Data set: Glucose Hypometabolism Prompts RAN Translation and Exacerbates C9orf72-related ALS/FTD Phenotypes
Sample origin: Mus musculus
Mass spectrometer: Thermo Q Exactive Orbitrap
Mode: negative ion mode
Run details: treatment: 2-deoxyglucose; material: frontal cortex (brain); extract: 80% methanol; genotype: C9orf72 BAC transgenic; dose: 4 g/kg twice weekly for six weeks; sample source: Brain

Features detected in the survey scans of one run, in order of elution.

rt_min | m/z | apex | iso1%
0.34 | 127.004 | 6.4e4 | -
0.70 | 127.004 | 6.3e4 | -
0.72 | 116.934 | 5.2e4 | -
0.75 | 125.900 | 2.6e4 | -
0.77 | 105.019 | 8.8e4 | -
0.86 | 105.019 | 8.4e4 | -
0.86 | 135.031 | 2.5e4 | -
0.93 | 127.004 | 5.9e4 | -
1.04 | 135.031 | 3.0e4 | -
1.18 | 127.004 | 6.0e4 | -
1.20 | 125.900 | 2.8e4 | -
1.25 | 105.019 | 8.3e4 | -
1.29 | 135.031 | 2.7e4 | -
1.36 | 125.900 | 3.1e4 | -
1.39 | 119.038 | 4.6e4 | -
1.39 | 135.031 | 3.3e4 | -
1.61 | 127.004 | 5.6e4 | -
1.61 | 135.031 | 2.7e4 | -
1.66 | 125.900 | 3.5e4 | -
1.71 | 119.040 | 2.5e4 | -
1.73 | 127.004 | 5.4e4 | -
1.82 | 127.004 | 5.7e4 | -
1.86 | 125.900 | 2.7e4 | -
1.89 | 434.266 | 1.8e5 | 24
1.93 | 376.969 | 1.1e5 | 9
1.95 | 172.958 | 2.3e5 | -
1.95 | 374.245 | 1.4e5 | 27
1.95 | 313.079 | 4.0e4 | -
1.95 | 250.976 | 3.9e4 | -
1.95 | 223.028 | 3.0e4 | -
1.97 | 239.060 | 1.2e5 | -
1.97 | 445.200 | 2.6e4 | -
1.99 | 135.031 | 3.1e4 | -
2.02 | 369.980 | 3.2e4 | -
2.04 | 346.260 | 3.0e4 | -
2.06 | 211.134 | 3.8e4 | -
2.08 | 209.086 | 3.0e4 | -
2.10 | 191.108 | 4.0e4 | -
2.13 | 239.129 | 3.2e5 | 17
2.13 | 195.139 | 3.2e4 | -
2.13 | 119.031 | 3.0e4 | -
2.15 | 274.980 | 3.0e5 | 7
2.15 | 135.031 | 3.3e4 | -
2.17 | 233.046 | 1.7e5 | -
2.17 | 165.041 | 9.8e4 | -
2.17 | 225.062 | 6.0e4 | -
2.19 | 236.097 | 3.7e4 | -
2.21 | 383.229 | 5.5e4 | 24
2.21 | 125.900 | 3.2e4 | -
2.23 | 293.176 | 1.7e5 | 20
2.23 | 166.018 | 3.9e4 | -
2.30 | 127.004 | 5.4e4 | -
2.30 | 201.150 | 5.0e4 | -
2.30 | 119.038 | 4.6e4 | -
2.30 | 125.900 | 3.3e4 | -
2.30 | 197.082 | 2.9e4 | -
2.37 | 255.010 | 8.6e4 | -
2.39 | 187.134 | 6.5e4 | -
2.43 | 162.982 | 2.4e5 | -
2.43 | 118.993 | 9.0e4 | -
2.45 | 215.129 | 5.6e4 | -
2.45 | 127.004 | 5.1e4 | -
2.45 | 349.002 | 2.9e4 | -
2.48 | 229.144 | 5.6e4 | -
2.48 | 217.144 | 3.9e4 | -
2.48 | 351.218 | 2.6e4 | -
2.50 | 150.056 | 5.6e4 | -
2.50 | 158.127 | 5.0e4 | -
2.52 | 144.045 | 1.6e5 | -
2.54 | 173.118 | 2.0e5 | 9
2.54 | 199.134 | 6.4e4 | -
2.54 | 148.062 | 3.8e4 | -
2.54 | 321.044 | 3.7e4 | -
2.57 | 237.080 | 6.2e4 | -
2.57 | 128.038 | 3.7e4 | -
2.59 | 151.040 | 2.1e5 | 10
2.61 | 127.004 | 5.4e4 | -
2.63 | 201.113 | 1.1e5 | -
2.63 | 125.900 | 3.6e4 | -
2.63 | 221.082 | 2.9e4 | -
2.66 | 333.008 | 4.0e4 | -
2.68 | 203.129 | 3.2e4 | -
2.70 | 114.936 | 8.8e4 | -
2.70 | 122.061 | 5.2e4 | -
2.72 | 119.039 | 3.6e4 | -
2.72 | 283.130 | 2.6e4 | -
2.74 | 136.040 | 3.3e5 | 7
2.74 | 108.046 | 2.8e5 | -
2.74 | 135.031 | 3.2e4 | -
2.77 | 159.103 | 1.7e5 | -
2.77 | 143.071 | 1.4e5 | -
2.77 | 200.986 | 1.2e5 | -
2.77 | 187.007 | 1.0e5 | -
2.79 | 213.026 | 1.9e5 | -
2.79 | 149.001 | 7.7e4 | -
2.79 | 277.123 | 5.4e4 | -
2.79 | 136.077 | 2.5e4 | -
2.81 | 329.234 | 3.4e4 | -
2.83 | 277.156 | 9.7e4 | 18
2.83 | 185.118 | 6.3e4 | -
2.83 | 163.076 | 4.6e4 | -
2.83 | 242.013 | 3.5e4 | -
2.86 | 303.138 | 5.0e4 | -
2.86 | 168.103 | 3.5e4 | -
2.86 | 374.175 | 3.4e4 | -
2.86 | 119.031 | 2.9e4 | -
2.88 | 242.176 | 3.4e5 | 15
2.88 | 129.092 | 2.5e5 | 6
2.88 | 243.171 | 1.7e5 | -
2.88 | 187.098 | 1.1e5 | 11
2.88 | 144.992 | 9.7e4 | -
2.88 | 170.082 | 6.8e4 | -
2.88 | 189.113 | 6.1e4 | -
2.88 | 174.829 | 6.1e4 | -
2.88 | 510.253 | 5.2e4 | -
2.88 | 512.269 | 5.0e4 | 30
2.88 | 167.119 | 4.1e4 | -
2.88 | 201.150 | 3.6e4 | -
2.88 | 199.098 | 3.3e4 | -
2.88 | 211.098 | 3.1e4 | -
2.90 | 321.095 | 1.1e5 | -
2.90 | 241.073 | 6.1e4 | -
2.90 | 596.288 | 5.0e4 | -
2.90 | 369.228 | 4.7e4 | -
2.90 | 269.114 | 4.1e4 | -
2.90 | 183.103 | 3.2e4 | -
2.90 | 375.185 | 3.0e4 | -
2.90 | 175.025 | 2.9e4 | -
2.90 | 213.113 | 2.9e4 | -
2.92 | 145.087 | 2.3e5 | -
2.92 | 228.160 | 4.3e4 | -
2.92 | 212.129 | 3.9e4 | -
2.92 | 148.040 | 3.7e4 | -
2.94 | 279.081 | 1.4e5 | 14
2.94 | 175.098 | 4.9e4 | -
2.94 | 143.916 | 3.1e4 | -
2.99 | 185.028 | 8.0e4 | 12
2.99 | 127.004 | 5.8e4 | -
2.99 | 125.900 | 4.0e4 | -
3.01 | 119.031 | 3.1e4 | -
3.06 | 114.936 | 9.1e4 | -
3.08 | 207.012 | 9.1e4 | 12
3.08 | 199.061 | 8.0e4 | -
3.08 | 229.156 | 4.0e4 | -
3.08 | 153.103 | 2.6e4 | -
3.10 | 113.017 | 1.0e5 | -
3.12 | 155.071 | 9.3e4 | -
3.12 | 114.936 | 7.8e4 | -
3.12 | 212.010 | 3.1e4 | -
3.14 | 216.033 | 1.2e5 | -
3.19 | 213.964 | 3.7e4 | -
3.19 | 356.104 | 3.5e4 | -
3.23 | 112.979 | 2.9e5 | -
3.23 | 105.019 | 1.0e5 | -
3.23 | 135.031 | 4.7e4 | -
3.23 | 117.075 | 3.7e4 | -
3.25 | 182.046 | 2.3e5 | 9
3.25 | 165.056 | 6.3e4 | -
3.25 | 121.040 | 5.3e4 | -
3.25 | 201.918 | 4.8e4 | -
3.27 | 197.963 | 1.2e5 | -
3.29 | 172.991 | 1.9e5 | -
3.29 | 152.978 | 1.0e5 | -
3.29 | 264.934 | 4.7e4 | -
3.29 | 101.002 | 4.2e4 | -
3.29 | 154.974 | 3.4e4 | -
3.29 | 234.981 | 3.4e4 | -
3.29 | 210.963 | 3.3e4 | -
3.31 | 122.022 | 5.0e4 | -
3.31 | 288.953 | 3.7e4 | -
3.33 | 285.032 | 7.2e4 | -
3.35 | 170.944 | 5.7e4 | -
3.35 | 239.140 | 2.7e4 | -
3.38 | 112.978 | 1.6e5 | -
3.38 | 112.994 | 1.3e5 | -
3.38 | 125.900 | 5.3e4 | -
3.38 | 228.983 | 4.1e4 | -
3.40 | 174.829 | 5.0e4 | -
3.40 | 132.868 | 4.1e4 | -
3.40 | 355.076 | 3.7e4 | -
3.40 | 193.108 | 3.1e4 | -
3.42 | 258.921 | 3.7e4 | -
3.44 | 121.041 | 3.6e5 | -
3.44 | 181.062 | 7.8e4 | -
3.46 | 112.955 | 3.8e5 | -
3.46 | 215.038 | 4.3e4 | -
3.46 | 271.057 | 3.7e4 | -
3.48 | 115.076 | 1.9e5 | -
3.48 | 157.062 | 2.6e4 | -
3.48 | 139.040 | 2.6e4 | -
3.50 | 287.002 | 7.2e4 | -
3.52 | 354.106 | 5.6e4 | -
3.54 | 114.990 | 2.8e5 | -
3.54 | 160.897 | 2.1e5 | -
3.54 | 162.894 | 2.0e5 | -
3.54 | 120.901 | 1.6e5 | -
3.54 | 164.891 | 6.8e4 | -
3.54 | 222.897 | 5.9e4 | -
3.54 | 132.982 | 5.3e4 | -
3.56 | 224.894 | 6.3e4 | -
3.56 | 125.900 | 4.2e4 | -
3.59 | 241.083 | 1.7e5 | 12
3.59 | 304.079 | 3.5e4 | -
3.59 | 119.030 | 2.9e4 | -
3.61 | 301.104 | 1.5e5 | 20
3.61 | 277.060 | 4.5e4 | -
3.63 | 199.007 | 4.5e4 | -
3.65 | 143.991 | 4.1e4 | -
3.72 | 149.061 | 2.8e4 | -
3.76 | 189.113 | 2.8e4 | -
3.78 | 125.036 | 1.3e5 | -
3.78 | 205.035 | 7.1e4 | -
3.78 | 204.971 | 4.9e4 | -
3.81 | 224.006 | 6.4e4 | -
3.85 | 151.051 | 6.8e4 | -
3.88 | 139.088 | 2.9e4 | -
3.90 | 164.035 | 6.8e4 | -
3.90 | 211.072 | 3.2e4 | -
3.92 | 98.949 | 6.9e4 | -
3.94 | 248.079 | 4.3e4 | -
3.97 | 308.100 | 3.8e4 | -
3.97 | 119.038 | 3.5e4 | -
3.99 | 188.986 | 2.8e5 | 6
3.99 | 129.031 | 1.6e5 | -
3.99 | 119.030 | 3.2e4 | -
4.03 | 159.066 | 1.3e5 | 9
4.06 | 157.087 | 1.1e5 | -
4.06 | 230.946 | 6.0e4 | -
4.06 | 236.093 | 3.6e4 | -
4.06 | 219.099 | 2.6e4 | -
4.10 | 202.109 | 5.1e4 | -
4.10 | 119.031 | 3.2e4 | -
4.12 | 87.020 | 3.0e5 | -
4.12 | 206.082 | 3.3e4 | -
4.15 | 210.027 | 3.5e4 | -
4.26 | 235.105 | 3.3e4 | -
4.28 | 146.966 | 3.9e4 | -
4.28 | 139.007 | 2.7e4 | -
4.31 | 159.030 | 7.5e4 | -
4.31 | 165.056 | 4.9e4 | -
4.31 | 204.981 | 3.5e4 | -
4.31 | 195.855 | 2.8e4 | -
4.33 | 197.852 | 3.0e4 | -
4.40 | 168.999 | 4.2e4 | -
4.44 | 261.134 | 6.4e4 | -
4.44 | 135.031 | 3.4e4 | -
4.46 | 222.026 | 4.8e4 | -
4.49 | 166.051 | 2.0e5 | 9
4.49 | 193.072 | 6.6e4 | -
4.51 | 133.051 | 3.2e4 | -
4.53 | 227.067 | 1.8e5 | 12
4.53 | 113.036 | 6.5e4 | -
4.53 | 147.947 | 4.7e4 | -
4.53 | 290.063 | 4.2e4 | -
4.55 | 287.089 | 1.2e5 | 13
4.55 | 263.044 | 6.9e4 | -
4.55 | 172.098 | 4.8e4 | -
4.58 | 242.013 | 5.9e4 | -
4.60 | 114.936 | 1.1e5 | -
4.62 | 122.072 | 3.2e4 | -
4.64 | 111.024 | 7.8e4 | -
4.64 | 111.017 | 6.0e4 | -
4.64 | 119.039 | 4.3e4 | -
4.64 | 111.015 | 3.3e4 | -
4.66 | 83.014 | 1.4e5 | -
4.66 | 161.046 | 1.1e5 | 7
4.66 | 193.023 | 8.4e4 | -
4.66 | 174.829 | 6.4e4 | -
4.66 | 151.012 | 6.3e4 | -
4.66 | 197.022 | 6.0e4 | -
4.66 | 158.910 | 5.3e4 | -
4.66 | 183.066 | 4.2e4 | -
4.69 | 170.833 | 3.3e5 | 5
4.69 | 168.836 | 2.0e5 | -
4.69 | 112.017 | 6.6e4 | -
4.71 | 133.992 | 8.3e4 | -
4.73 | 192.067 | 7.6e4 | -
4.73 | 110.989 | 4.0e4 | -
4.77 | 203.093 | 7.4e4 | -
4.77 | 295.068 | 5.2e4 | -
4.84 | 147.066 | 4.8e4 | -
4.84 | 220.065 | 4.6e4 | -
4.84 | 277.110 | 4.4e4 | -
4.84 | 83.050 | 2.6e4 | -
4.86 | 315.106 | 4.7e4 | -
4.88 | 119.031 | 3.4e4 | -
4.91 | 159.103 | 8.8e4 | -
4.91 | 119.031 | 3.1e4 | -
4.99 | 203.997 | 6.3e4 | -
5.01 | 142.957 | 4.3e4 | -
5.01 | 381.009 | 4.0e4 | -
5.01 | 241.120 | 2.7e4 | -
5.04 | 125.900 | 5.2e4 | -
5.04 | 135.031 | 3.5e4 | -
5.08 | 147.030 | 2.1e5 | -
5.08 | 436.128 | 3.8e4 | -
5.08 | 118.970 | 3.7e4 | -
5.08 | 141.011 | 2.7e4 | -
5.10 | 116.972 | 9.2e4 | -
5.10 | 157.051 | 8.6e4 | -
5.10 | 145.037 | 4.7e4 | -
5.10 | 205.035 | 4.0e4 | -
5.10 | 126.056 | 3.4e4 | -
5.10 | 109.029 | 3.0e4 | -
5.10 | 141.023 | 2.9e4 | -
5.10 | 364.107 | 2.6e4 | -
5.12 | 201.125 | 8.6e4 | -
5.12 | 135.031 | 3.5e4 | -
5.12 | 189.113 | 2.8e4 | -
5.12 | 117.075 | 2.6e4 | -
5.14 | 188.093 | 1.1e5 | -
5.14 | 424.090 | 5.4e4 | -
5.14 | 239.140 | 5.2e4 | -
5.14 | 366.015 | 3.6e4 | -
5.14 | 227.093 | 3.5e4 | -
5.14 | 148.044 | 3.2e4 | -
5.14 | 220.028 | 3.1e4 | -
5.14 | 194.046 | 2.8e4 | -
5.14 | 466.102 | 2.8e4 | -
5.14 | 326.923 | 2.7e4 | -
5.16 | 117.056 | 2.9e5 | -
5.16 | 326.262 | 1.1e5 | -
5.16 | 200.002 | 4.4e4 | -
5.16 | 719.164 | 3.6e4 | -
5.16 | 152.986 | 3.6e4 | -
5.16 | 237.092 | 3.4e4 | -
5.16 | 188.002 | 3.0e4 | -
5.18 | 123.902 | 1.5e5 | -
5.18 | 288.072 | 9.2e4 | -
5.18 | 807.273 | 7.3e4 | -
5.18 | 559.182 | 5.4e4 | -
5.18 | 149.028 | 4.8e4 | -
5.18 | 125.900 | 4.6e4 | -
5.18 | 238.109 | 4.6e4 | -
5.18 | 455.189 | 3.6e4 | -
5.18 | 325.306 | 3.3e4 | -
5.18 | 262.093 | 2.6e4 | -
5.20 | 156.991 | 2.9e5 | -
5.20 | 81.530 | 1.8e5 | -
5.20 | 326.085 | 1.5e5 | -
5.20 | 326.142 | 8.3e4 | -
5.20 | 124.004 | 8.3e4 | -
5.20 | 134.040 | 7.4e4 | -
5.20 | 173.045 | 7.3e4 | -
5.20 | 350.071 | 6.0e4 | -
5.20 | 615.189 | 4.0e4 | -
5.20 | 324.048 | 3.8e4 | -
5.22 | 312.095 | 3.0e5 | 13
5.22 | 126.936 | 1.6e5 | -
5.22 | 267.086 | 1.6e5 | -
5.22 | 170.997 | 9.0e4 | -
5.22 | 380.083 | 6.6e4 | -
5.22 | 555.168 | 5.3e4 | -
5.22 | 441.120 | 3.9e4 | -
5.22 | 332.061 | 3.3e4 | -
5.24 | 135.044 | 3.8e5 | 7
5.24 | 408.114 | 2.9e5 | 15
5.24 | 808.269 | 2.4e5 | 46
5.24 | 430.096 | 1.4e5 | -
5.24 | 237.124 | 9.7e4 | -
5.24 | 356.122 | 9.5e4 | -
5.24 | 352.106 | 8.4e4 | -
5.24 | 139.007 | 5.1e4 | -
5.24 | 328.063 | 5.1e4 | -
5.24 | 504.221 | 4.6e4 | -
5.24 | 436.195 | 4.4e4 | -
5.24 | 122.022 | 3.6e4 | -
5.24 | 313.091 | 3.6e4 | -
5.24 | 197.026 | 3.2e4 | -
5.24 | 623.175 | 2.9e4 | -
5.24 | 158.989 | 2.7e4 | -
5.26 | 135.971 | 3.6e5 | -
5.26 | 637.160 | 3.3e5 | 31
5.26 | 178.051 | 1.8e5 | -
5.26 | 128.933 | 1.2e5 | -
5.26 | 107.036 | 9.7e4 | -
5.26 | 636.164 | 8.8e4 | -
5.26 | 408.101 | 4.2e4 | -
5.26 | 185.057 | 4.1e4 | -
5.26 | 466.102 | 3.3e4 | -
5.26 | 394.034 | 3.1e4 | -
5.28 | 325.952 | 1.1e5 | -
5.28 | 105.019 | 1.1e5 | -
5.28 | 195.029 | 9.8e4 | -
5.28 | 231.135 | 9.2e4 | -
5.28 | 370.075 | 8.4e4 | -
5.28 | 364.067 | 7.5e4 | -
5.28 | 114.031 | 7.1e4 | -
5.28 | 309.096 | 5.7e4 | -
5.28 | 222.048 | 4.5e4 | -
5.28 | 160.061 | 3.7e4 | -
5.28 | 424.077 | 3.3e4 | -
5.28 | 158.127 | 3.1e4 | -
5.28 | 384.152 | 2.8e4 | -
5.29 | 159.052 | 1.1e5 | -
5.29 | 134.006 | 7.9e4 | -
5.29 | 247.119 | 7.0e4 | -
5.29 | 202.108 | 4.2e4 | -
5.29 | 816.256 | 4.1e4 | -
5.29 | 236.060 | 4.1e4 | -
